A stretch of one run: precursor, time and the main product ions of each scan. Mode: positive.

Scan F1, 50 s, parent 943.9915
m/z 283.149, Int. 8 / m/z 709.780, Int. 7 / m/z 728.998, Int. 2 / m/z 780.868, Int. 7 / m/z 810.788, Int. 9 / m/z 841.254, Int. 2 / m/z 896.837, Int. 7 / m/z 927.565, Int. 9 / m/z 933.513, Int. 11 / m/z 943.990, Int. 100

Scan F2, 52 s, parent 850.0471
m/z 225.926, Int. 18 / m/z 227.927, Int. 22 / m/z 245.926, Int. 22 / m/z 277.959, Int. 24 / m/z 287.992, Int. 21 / m/z 297.959, Int. 18 / m/z 372.988, Int. 19 / m/z 475.941, Int. 23 / m/z 544.944, Int. 18 / m/z 583.977, Int. 22 / m/z 709.707, Int. 18 / m/z 765.084, Int. 21 / m/z 808.001, Int. 100 / m/z 808.994, Int. 32

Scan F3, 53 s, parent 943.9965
m/z 120.989, Int. 17 / m/z 213.113, Int. 3 / m/z 321.935, Int. 10 / m/z 417.764, Int. 18 / m/z 433.934, Int. 9 / m/z 435.421, Int. 6 / m/z 513.984, Int. 8 / m/z 659.786, Int. 11 / m/z 701.307, Int. 9 / m/z 775.774, Int. 8 / m/z 804.925, Int. 15 / m/z 859.028, Int. 13 / m/z 923.447, Int. 9 / m/z 943.995, Int. 100

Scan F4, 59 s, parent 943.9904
m/z 154.076, Int. 23 / m/z 246.949, Int. 19 / m/z 364.993, Int. 15 / m/z 449.758, Int. 12 / m/z 485.043, Int. 13 / m/z 587.849, Int. 26 / m/z 663.142, Int. 15 / m/z 693.708, Int. 14 / m/z 741.734, Int. 13 / m/z 818.834, Int. 13 / m/z 851.034, Int. 12 / m/z 868.869, Int. 13 / m/z 922.141, Int. 14 / m/z 943.996, Int. 100

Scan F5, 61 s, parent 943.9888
m/z 214.082, Int. 9 / m/z 258.728, Int. 3 / m/z 283.159, Int. 12 / m/z 309.043, Int. 10 / m/z 461.148, Int. 3 / m/z 806.882, Int. 13 / m/z 819.592, Int. 12 / m/z 838.802, Int. 8 / m/z 943.993, Int. 100

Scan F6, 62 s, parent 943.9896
m/z 281.854, Int. 5 / m/z 574.888, Int. 31 / m/z 708.179, Int. 32 / m/z 754.899, Int. 19 / m/z 759.695, Int. 17 / m/z 830.430, Int. 14 / m/z 850.835, Int. 16 / m/z 884.772, Int. 5 / m/z 918.176, Int. 13 / m/z 937.283, Int. 14 / m/z 943.997, Int. 100

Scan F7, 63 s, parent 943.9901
m/z 228.983, Int. 15 / m/z 594.408, Int. 3 / m/z 710.587, Int. 6 / m/z 715.900, Int. 7 / m/z 874.064, Int. 3 / m/z 902.015, Int. 7 / m/z 943.990, Int. 100

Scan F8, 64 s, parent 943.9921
m/z 470.933, Int. 5 / m/z 608.308, Int. 2 / m/z 608.932, Int. 9 / m/z 671.698, Int. 5 / m/z 685.773, Int. 4 / m/z 754.671, Int. 5 / m/z 776.502, Int. 2 / m/z 830.828, Int. 7 / m/z 865.661, Int. 5 / m/z 944.000, Int. 100

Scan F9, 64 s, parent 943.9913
m/z 267.195, Int. 21 / m/z 350.891, Int. 14 / m/z 424.483, Int. 21 / m/z 496.572, Int. 5 / m/z 545.986, Int. 13 / m/z 546.796, Int. 17 / m/z 587.926, Int. 16 / m/z 649.850, Int. 10 / m/z 692.695, Int. 12 / m/z 727.994, Int. 13 / m/z 839.206, Int. 15 / m/z 930.019, Int. 9 / m/z 930.280, Int. 8 / m/z 943.996, Int. 100

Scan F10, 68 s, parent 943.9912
m/z 217.076, Int. 16 / m/z 331.714, Int. 3 / m/z 640.698, Int. 12 / m/z 710.243, Int. 10 / m/z 710.652, Int. 12 / m/z 745.671, Int. 10 / m/z 791.984, Int. 10 / m/z 793.671, Int. 12 / m/z 838.762, Int. 21 / m/z 893.026, Int. 16 / m/z 912.412, Int. 9 / m/z 930.572, Int. 23 / m/z 935.451, Int. 8 / m/z 943.992, Int. 100

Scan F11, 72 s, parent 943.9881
m/z 129.048, Int. 7 / m/z 306.883, Int. 7 / m/z 338.897, Int. 11 / m/z 568.831, Int. 5 / m/z 577.695, Int. 12 / m/z 623.067, Int. 5 / m/z 735.898, Int. 5 / m/z 739.988, Int. 6 / m/z 865.227, Int. 5 / m/z 902.005, Int. 7 / m/z 924.633, Int. 7 / m/z 926.821, Int. 7 / m/z 929.108, Int. 5 / m/z 943.988, Int. 100

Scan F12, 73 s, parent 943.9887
m/z 473.802, Int. 6 / m/z 566.894, Int. 5 / m/z 604.232, Int. 5 / m/z 668.681, Int. 7 / m/z 703.978, Int. 6 / m/z 709.887, Int. 5 / m/z 817.722, Int. 4 / m/z 904.021, Int. 8 / m/z 910.427, Int. 7 / m/z 914.608, Int. 4 / m/z 943.993, Int. 100

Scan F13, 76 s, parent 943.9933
m/z 107.971, Int. 18 / m/z 520.933, Int. 8 / m/z 587.848, Int. 20 / m/z 640.990, Int. 16 / m/z 735.655, Int. 12 / m/z 738.899, Int. 11 / m/z 793.278, Int. 15 / m/z 941.575, Int. 5 / m/z 943.989, Int. 100

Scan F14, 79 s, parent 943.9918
m/z 258.952, Int. 12 / m/z 331.916, Int. 7 / m/z 584.762, Int. 7 / m/z 634.753, Int. 7 / m/z 670.685, Int. 8 / m/z 677.972, Int. 12 / m/z 712.250, Int. 12 / m/z 736.378, Int. 9 / m/z 750.660, Int. 8 / m/z 773.945, Int. 14 / m/z 819.699, Int. 8 / m/z 827.036, Int. 11 / m/z 858.585, Int. 12 / m/z 943.992, Int. 100

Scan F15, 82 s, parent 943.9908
m/z 305.928, Int. 16 / m/z 367.153, Int. 11 / m/z 469.749, Int. 21 / m/z 546.959, Int. 19 / m/z 633.841, Int. 13 / m/z 732.741, Int. 22 / m/z 844.695, Int. 25 / m/z 850.424, Int. 17 / m/z 864.003, Int. 13 / m/z 887.001, Int. 16 / m/z 894.645, Int. 19 / m/z 920.889, Int. 14 / m/z 922.025, Int. 13 / m/z 943.989, Int. 100

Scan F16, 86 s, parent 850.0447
m/z 175.986, Int. 19 / m/z 228.128, Int. 22 / m/z 309.975, Int. 19 / m/z 335.934, Int. 22 / m/z 339.961, Int. 27 / m/z 410.925, Int. 22 / m/z 431.945, Int. 19 / m/z 655.976, Int. 17 / m/z 675.987, Int. 17 / m/z 695.974, Int. 17 / m/z 711.384, Int. 17 / m/z 807.995, Int. 100 / m/z 809.010, Int. 36 / m/z 850.042, Int. 22

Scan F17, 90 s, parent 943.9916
m/z 320.119, Int. 7 / m/z 370.818, Int. 10 / m/z 386.876, Int. 5 / m/z 538.788, Int. 7 / m/z 788.724, Int. 13 / m/z 799.854, Int. 2 / m/z 901.939, Int. 7 / m/z 943.994, Int. 100

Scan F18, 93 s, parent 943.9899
m/z 559.484, Int. 4 / m/z 586.922, Int. 14 / m/z 587.115, Int. 13 / m/z 599.070, Int. 7 / m/z 623.913, Int. 23 / m/z 684.752, Int. 12 / m/z 695.870, Int. 7 / m/z 789.990, Int. 12 / m/z 825.813, Int. 11 / m/z 886.047, Int. 13 / m/z 899.877, Int. 17 / m/z 943.996, Int. 100

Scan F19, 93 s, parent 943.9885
m/z 480.484, Int. 23 / m/z 518.867, Int. 9 / m/z 565.748, Int. 8 / m/z 702.030, Int. 7 / m/z 738.721, Int. 10 / m/z 740.703, Int. 9 / m/z 767.675, Int. 13 / m/z 789.967, Int. 11 / m/z 796.703, Int. 9 / m/z 800.694, Int. 9 / m/z 835.552, Int. 12 / m/z 850.702, Int. 9 / m/z 901.987, Int. 11 / m/z 943.997, Int. 100

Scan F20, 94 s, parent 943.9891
m/z 507.504, Int. 13 / m/z 605.604, Int. 7 / m/z 607.753, Int. 9 / m/z 657.696, Int. 18 / m/z 738.158, Int. 7 / m/z 763.983, Int. 11 / m/z 767.598, Int. 5 / m/z 792.734, Int. 8 / m/z 923.986, Int. 7 / m/z 933.594, Int. 6 / m/z 943.995, Int. 100

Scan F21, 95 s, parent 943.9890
m/z 391.851, Int. 4 / m/z 608.809, Int. 17 / m/z 656.303, Int. 4 / m/z 712.681, Int. 10 / m/z 727.903, Int. 10 / m/z 731.874, Int. 17 / m/z 749.330, Int. 4 / m/z 817.603, Int. 16 / m/z 825.870, Int. 12 / m/z 928.162, Int. 8 / m/z 943.996, Int. 100

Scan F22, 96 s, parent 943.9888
m/z 267.149, Int. 10 / m/z 394.485, Int. 21 / m/z 626.712, Int. 12 / m/z 636.275, Int. 4 / m/z 647.187, Int. 14 / m/z 691.915, Int. 16 / m/z 849.977, Int. 11 / m/z 852.836, Int. 8 / m/z 868.810, Int. 26 / m/z 925.300, Int. 8 / m/z 943.998, Int. 100

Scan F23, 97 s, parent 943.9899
m/z 157.057, Int. 16 / m/z 460.895, Int. 15 / m/z 472.186, Int. 7 / m/z 498.971, Int. 15 / m/z 538.686, Int. 15 / m/z 575.724, Int. 9 / m/z 677.972, Int. 15 / m/z 824.273, Int. 16 / m/z 852.661, Int. 6 / m/z 902.004, Int. 11 / m/z 921.215, Int. 9 / m/z 930.784, Int. 6 / m/z 939.633, Int. 13 / m/z 943.990, Int. 100

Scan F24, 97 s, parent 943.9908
m/z 395.474, Int. 8 / m/z 468.385, Int. 12 / m/z 523.108, Int. 6 / m/z 617.249, Int. 5 / m/z 650.682, Int. 7 / m/z 727.875, Int. 6 / m/z 743.219, Int. 9 / m/z 747.738, Int. 7 / m/z 770.536, Int. 6 / m/z 800.603, Int. 7 / m/z 921.982, Int. 5 / m/z 924.663, Int. 8 / m/z 929.216, Int. 6 / m/z 943.990, Int. 100

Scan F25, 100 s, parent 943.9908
m/z 372.750, Int. 9 / m/z 424.491, Int. 13 / m/z 522.954, Int. 13 / m/z 549.898, Int. 10 / m/z 558.750, Int. 7 / m/z 791.810, Int. 10 / m/z 921.785, Int. 9 / m/z 926.864, Int. 7 / m/z 940.978, Int. 6 / m/z 943.993, Int. 100

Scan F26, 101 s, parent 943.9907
m/z 421.039, Int. 15 / m/z 433.844, Int. 33 / m/z 508.119, Int. 20 / m/z 643.085, Int. 13 / m/z 682.903, Int. 15 / m/z 701.028, Int. 12 / m/z 703.794, Int. 9 / m/z 714.017, Int. 12 / m/z 726.201, Int. 23 / m/z 771.411, Int. 20 / m/z 788.854, Int. 14 / m/z 863.782, Int. 15 / m/z 893.449, Int. 18 / m/z 943.991, Int. 100

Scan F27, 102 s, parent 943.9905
m/z 80.951, Int. 21 / m/z 446.761, Int. 15 / m/z 447.337, Int. 4 / m/z 542.916, Int. 13 / m/z 597.332, Int. 17 / m/z 610.762, Int. 10 / m/z 615.293, Int. 18 / m/z 624.969, Int. 21 / m/z 746.951, Int. 21 / m/z 754.727, Int. 21 / m/z 780.932, Int. 10 / m/z 790.304, Int. 14 / m/z 832.299, Int. 21 / m/z 943.990, Int. 100

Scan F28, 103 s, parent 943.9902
m/z 619.840, Int. 10 / m/z 658.283, Int. 13 / m/z 684.740, Int. 9 / m/z 716.188, Int. 11 / m/z 772.488, Int. 19 / m/z 786.718, Int. 8 / m/z 842.751, Int. 15 / m/z 926.984, Int. 10 / m/z 943.993, Int. 100

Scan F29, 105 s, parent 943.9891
m/z 313.981, Int. 22 / m/z 433.935, Int. 12 / m/z 460.498, Int. 26 / m/z 659.873, Int. 10 / m/z 677.692, Int. 11 / m/z 752.855, Int. 14 / m/z 755.343, Int. 19 / m/z 778.656, Int. 9 / m/z 778.889, Int. 6 / m/z 807.849, Int. 15 / m/z 890.640, Int. 15 / m/z 921.995, Int. 11 / m/z 927.973, Int. 6 / m/z 943.997, Int. 100

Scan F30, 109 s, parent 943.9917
m/z 189.055, Int. 22 / m/z 576.763, Int. 6 / m/z 648.526, Int. 3 / m/z 668.657, Int. 10 / m/z 710.881, Int. 10 / m/z 810.644, Int. 12 / m/z 811.268, Int. 13 / m/z 842.748, Int. 8 / m/z 943.987, Int. 100

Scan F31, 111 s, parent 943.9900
m/z 170.144, Int. 3 / m/z 261.745, Int. 3 / m/z 450.535, Int. 13 / m/z 458.906, Int. 13 / m/z 720.759, Int. 9 / m/z 779.908, Int. 12 / m/z 781.989, Int. 7 / m/z 785.636, Int. 15 / m/z 859.894, Int. 16 / m/z 881.631, Int. 11 / m/z 901.982, Int. 12 / m/z 928.241, Int. 6 / m/z 931.429, Int. 8 / m/z 943.998, Int. 100

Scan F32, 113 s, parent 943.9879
m/z 386.473, Int. 15 / m/z 442.502, Int. 8 / m/z 502.920, Int. 8 / m/z 609.678, Int. 11 / m/z 672.776, Int. 10 / m/z 897.948, Int. 7 / m/z 901.998, Int. 15 / m/z 925.851, Int. 9 / m/z 929.132, Int. 8 / m/z 943.998, Int. 100

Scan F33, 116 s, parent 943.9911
m/z 213.122, Int. 16 / m/z 346.893, Int. 15 / m/z 508.720, Int. 10 / m/z 544.847, Int. 7 / m/z 547.878, Int. 10 / m/z 568.732, Int. 9 / m/z 646.863, Int. 11 / m/z 677.999, Int. 8 / m/z 718.275, Int. 10 / m/z 734.770, Int. 11 / m/z 757.755, Int. 21 / m/z 891.563, Int. 7 / m/z 914.290, Int. 11 / m/z 944.000, Int. 100

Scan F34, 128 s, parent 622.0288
m/z 248.908, Int. 24 / m/z 250.904, Int. 22 / m/z 274.939, Int. 20 / m/z 292.801, Int. 19 / m/z 297.131, Int. 20 / m/z 329.960, Int. 20 / m/z 391.973, Int. 22 / m/z 415.983, Int. 27 / m/z 434.682, Int. 18 / m/z 442.238, Int. 24 / m/z 475.959, Int. 25 / m/z 540.015, Int. 25 / m/z 571.303, Int. 21 / m/z 622.031, Int. 100

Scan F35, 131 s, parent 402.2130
m/z 129.062, Int. 32 / m/z 202.110, Int. 19 / m/z 203.117, Int. 40 / m/z 228.119, Int. 17 / m/z 264.986, Int. 19 / m/z 341.171, Int. 19 / m/z 341.233, Int. 21 / m/z 351.985, Int. 17 / m/z 361.259, Int. 23 / m/z 376.809, Int. 27 / m/z 402.214, Int. 100

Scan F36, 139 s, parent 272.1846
m/z 84.079, Int. 17 / m/z 115.038, Int. 18 / m/z 123.118, Int. 22 / m/z 154.997, Int. 11 / m/z 193.126, Int. 10 / m/z 198.050, Int. 17 / m/z 198.942, Int. 10 / m/z 204.065, Int. 15 / m/z 231.064, Int. 9 / m/z 234.952, Int. 18 / m/z 237.210, Int. 13 / m/z 243.049, Int. 11 / m/z 272.182, Int. 100

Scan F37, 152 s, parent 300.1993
m/z 81.070, Int. 22 / m/z 102.093, Int. 71 / m/z 123.119, Int. 49 / m/z 159.042, Int. 29 / m/z 160.069, Int. 20 / m/z 176.098, Int. 20 / m/z 185.170, Int. 20 / m/z 193.140, Int. 32 / m/z 194.991, Int. 19 / m/z 202.105, Int. 30 / m/z 203.119, Int. 20 / m/z 216.121, Int. 37 / m/z 242.147, Int. 20 / m/z 300.197, Int. 100

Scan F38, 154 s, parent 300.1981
m/z 90.977, Int. 30 / m/z 102.095, Int. 61 / m/z 122.096, Int. 37 / m/z 123.117, Int. 71 / m/z 128.109, Int. 29 / m/z 129.101, Int. 35 / m/z 176.095, Int. 51 / m/z 183.103, Int. 35 / m/z 184.112, Int. 31 / m/z 184.169, Int. 30 / m/z 193.140, Int. 94 / m/z 194.146, Int. 46 / m/z 202.107, Int. 100 / m/z 216.123, Int. 66

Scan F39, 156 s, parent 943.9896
m/z 212.015, Int. 12 / m/z 223.079, Int. 10 / m/z 374.763, Int. 11 / m/z 754.884, Int. 21 / m/z 756.756, Int. 9 / m/z 764.947, Int. 9 / m/z 766.578, Int. 17 / m/z 805.270, Int. 14 / m/z 864.905, Int. 12 / m/z 884.767, Int. 12 / m/z 890.587, Int. 13 / m/z 891.390, Int. 7 / m/z 942.040, Int. 10 / m/z 943.993, Int. 100

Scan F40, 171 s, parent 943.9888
m/z 337.107, Int. 8 / m/z 422.716, Int. 8 / m/z 451.504, Int. 11 / m/z 462.804, Int. 9 / m/z 546.969, Int. 9 / m/z 665.786, Int. 10 / m/z 771.704, Int. 11 / m/z 780.386, Int. 8 / m/z 822.337, Int. 13 / m/z 853.080, Int. 8 / m/z 902.885, Int. 12 / m/z 921.706, Int. 9 / m/z 940.983, Int. 8 / m/z 943.994, Int. 100

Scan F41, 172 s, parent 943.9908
m/z 205.002, Int. 18 / m/z 321.925, Int. 13 / m/z 410.764, Int. 12 / m/z 432.480, Int. 17 / m/z 642.888, Int. 12 / m/z 701.703, Int. 14 / m/z 795.636, Int. 15 / m/z 860.378, Int. 16 / m/z 886.012, Int. 9 / m/z 906.005, Int. 10 / m/z 924.943, Int. 9 / m/z 928.198, Int. 9 / m/z 939.658, Int. 8 / m/z 943.994, Int. 100

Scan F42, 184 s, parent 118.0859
m/z 99.044, Int. 25 / m/z 118.086, Int. 100

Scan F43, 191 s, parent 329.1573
m/z 113.058, Int. 12 / m/z 197.043, Int. 22 / m/z 201.044, Int. 11 / m/z 235.139, Int. 26 / m/z 249.016, Int. 20 / m/z 327.087, Int. 24 / m/z 329.155, Int. 100

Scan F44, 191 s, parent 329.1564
m/z 149.046, Int. 20 / m/z 149.133, Int. 16 / m/z 197.082, Int. 12 / m/z 229.107, Int. 10 / m/z 255.118, Int. 10 / m/z 263.901, Int. 19 / m/z 298.843, Int. 8 / m/z 308.935, Int. 12 / m/z 312.928, Int. 11 / m/z 329.157, Int. 100

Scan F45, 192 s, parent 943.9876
m/z 259.052, Int. 13 / m/z 321.925, Int. 6 / m/z 323.220, Int. 11 / m/z 419.847, Int. 6 / m/z 511.194, Int. 9 / m/z 570.862, Int. 8 / m/z 734.727, Int. 7 / m/z 835.795, Int. 10 / m/z 846.602, Int. 11 / m/z 856.429, Int. 8 / m/z 922.027, Int. 6 / m/z 941.516, Int. 10 / m/z 941.894, Int. 7 / m/z 944.000, Int. 100

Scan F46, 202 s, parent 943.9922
m/z 319.240, Int. 8 / m/z 320.926, Int. 8 / m/z 345.344, Int. 6 / m/z 447.940, Int. 8 / m/z 516.526, Int. 11 / m/z 553.762, Int. 9 / m/z 706.798, Int. 9 / m/z 789.990, Int. 11 / m/z 808.094, Int. 9 / m/z 822.120, Int. 9 / m/z 822.629, Int. 10 / m/z 877.756, Int. 9 / m/z 882.755, Int. 9 / m/z 943.997, Int. 100

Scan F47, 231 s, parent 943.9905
m/z 348.181, Int. 12 / m/z 626.682, Int. 8 / m/z 771.466, Int. 11 / m/z 871.983, Int. 13 / m/z 884.945, Int. 4 / m/z 902.023, Int. 9 / m/z 942.309, Int. 21 / m/z 943.993, Int. 100

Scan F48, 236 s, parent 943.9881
m/z 355.975, Int. 16 / m/z 462.740, Int. 10 / m/z 511.684, Int. 8 / m/z 528.717, Int. 10 / m/z 559.866, Int. 11 / m/z 640.854, Int. 8 / m/z 724.736, Int. 9 / m/z 739.294, Int. 15 / m/z 758.159, Int. 8 / m/z 783.693, Int. 9 / m/z 796.299, Int. 9 / m/z 829.656, Int. 13 / m/z 871.383, Int. 7 / m/z 943.994, Int. 100

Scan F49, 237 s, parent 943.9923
m/z 259.940, Int. 8 / m/z 340.847, Int. 11 / m/z 355.187, Int. 5 / m/z 586.830, Int. 10 / m/z 616.672, Int. 11 / m/z 646.711, Int. 12 / m/z 657.722, Int. 10 / m/z 754.830, Int. 7 / m/z 844.008, Int. 5 / m/z 908.903, Int. 10 / m/z 932.530, Int. 25 / m/z 939.445, Int. 5 / m/z 942.389, Int. 7 / m/z 943.999, Int. 100

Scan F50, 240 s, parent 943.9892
m/z 295.154, Int. 8 / m/z 309.821, Int. 12 / m/z 317.141, Int. 7 / m/z 331.815, Int. 12 / m/z 782.886, Int. 8 / m/z 819.740, Int. 8 / m/z 823.308, Int. 8 / m/z 854.785, Int. 9 / m/z 869.591, Int. 13 / m/z 872.042, Int. 9 / m/z 901.007, Int. 10 / m/z 918.220, Int. 14 / m/z 920.231, Int. 9 / m/z 943.994, Int. 100

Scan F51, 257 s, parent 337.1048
m/z 97.107, Int. 20 / m/z 234.068, Int. 25 / m/z 260.846, Int. 17 / m/z 283.099, Int. 17 / m/z 329.179, Int. 21 / m/z 331.220, Int. 23 / m/z 335.189, Int. 28 / m/z 335.263, Int. 14 / m/z 337.104, Int. 100

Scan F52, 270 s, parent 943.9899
m/z 189.096, Int. 13 / m/z 299.704, Int. 9 / m/z 440.777, Int. 17 / m/z 442.166, Int. 19 / m/z 524.781, Int. 14 / m/z 530.008, Int. 12 / m/z 545.967, Int. 12 / m/z 588.712, Int. 8 / m/z 758.707, Int. 12 / m/z 773.829, Int. 10 / m/z 830.631, Int. 12 / m/z 857.856, Int. 16 / m/z 928.349, Int. 11 / m/z 943.991, Int. 100

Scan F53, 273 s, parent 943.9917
m/z 221.150, Int. 19 / m/z 260.033, Int. 20 / m/z 445.931, Int. 12 / m/z 546.745, Int. 14 / m/z 570.856, Int. 13 / m/z 607.742, Int. 13 / m/z 640.753, Int. 14 / m/z 762.288, Int. 23 / m/z 797.867, Int. 12 / m/z 828.274, Int. 13 / m/z 856.759, Int. 13 / m/z 877.796, Int. 12 / m/z 935.547, Int. 19 / m/z 943.995, Int. 100

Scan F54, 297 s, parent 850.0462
m/z 185.949, Int. 24 / m/z 221.954, Int. 23 / m/z 295.945, Int. 20 / m/z 341.925, Int. 23 / m/z 431.963, Int. 28 / m/z 675.990, Int. 22 / m/z 677.014, Int. 21 / m/z 698.189, Int. 37 / m/z 704.814, Int. 21 / m/z 739.534, Int. 37 / m/z 807.907, Int. 24 / m/z 808.008, Int. 100 / m/z 818.914, Int. 23 / m/z 850.043, Int. 31

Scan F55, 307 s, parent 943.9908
m/z 221.076, Int. 13 / m/z 285.830, Int. 22 / m/z 392.948, Int. 11 / m/z 548.036, Int. 13 / m/z 631.872, Int. 11 / m/z 635.226, Int. 20 / m/z 678.958, Int. 11 / m/z 740.980, Int. 12 / m/z 794.956, Int. 12 / m/z 843.793, Int. 21 / m/z 934.847, Int. 18 / m/z 940.458, Int. 20 / m/z 940.500, Int. 16 / m/z 943.992, Int. 100

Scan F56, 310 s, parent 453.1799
m/z 168.057, Int. 23 / m/z 219.943, Int. 24 / m/z 255.051, Int. 13 / m/z 286.153, Int. 15 / m/z 329.154, Int. 33 / m/z 371.793, Int. 23 / m/z 394.149, Int. 11 / m/z 405.173, Int. 12 / m/z 425.493, Int. 22 / m/z 437.194, Int. 18 / m/z 437.227, Int. 15 / m/z 437.526, Int. 20 / m/z 443.026, Int. 15 / m/z 453.177, Int. 100

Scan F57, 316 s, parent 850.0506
m/z 234.961, Int. 24 / m/z 299.925, Int. 21 / m/z 318.920, Int. 24 / m/z 321.218, Int. 22 / m/z 359.946, Int. 21 / m/z 472.822, Int. 26 / m/z 488.998, Int. 23 / m/z 501.001, Int. 23 / m/z 745.638, Int. 27 / m/z 754.221, Int. 26 / m/z 808.003, Int. 100 / m/z 809.032, Int. 22 / m/z 827.054, Int. 22 / m/z 850.057, Int. 33

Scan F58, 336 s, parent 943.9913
m/z 263.157, Int. 28 / m/z 314.825, Int. 21 / m/z 382.813, Int. 17 / m/z 401.916, Int. 21 / m/z 410.381, Int. 25 / m/z 424.478, Int. 23 / m/z 490.837, Int. 17 / m/z 600.035, Int. 20 / m/z 601.206, Int. 16 / m/z 718.029, Int. 25 / m/z 806.638, Int. 17 / m/z 835.685, Int. 27 / m/z 882.564, Int. 20 / m/z 943.993, Int. 100

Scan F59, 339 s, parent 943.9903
m/z 264.163, Int. 8 / m/z 380.887, Int. 16 / m/z 507.006, Int. 4 / m/z 513.389, Int. 4 / m/z 611.874, Int. 13 / m/z 623.147, Int. 7 / m/z 656.716, Int. 6 / m/z 668.306, Int. 16 / m/z 676.962, Int. 14 / m/z 773.004, Int. 11 / m/z 881.660, Int. 8 / m/z 904.034, Int. 7 / m/z 938.938, Int. 8 / m/z 943.992, Int. 100

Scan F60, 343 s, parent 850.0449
m/z 207.023, Int. 26 / m/z 221.971, Int. 24 / m/z 268.940, Int. 21 / m/z 359.951, Int. 36 / m/z 431.917, Int. 24 / m/z 460.960, Int. 20 / m/z 629.732, Int. 26 / m/z 677.807, Int. 27 / m/z 678.922, Int. 24 / m/z 679.774, Int. 25 / m/z 807.995, Int. 100 / m/z 809.021, Int. 46 / m/z 809.985, Int. 21 / m/z 850.041, Int. 46

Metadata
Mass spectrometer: maXis
This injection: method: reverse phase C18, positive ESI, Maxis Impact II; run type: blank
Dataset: Lululemon clothes study
Keywords: clothes, beauty
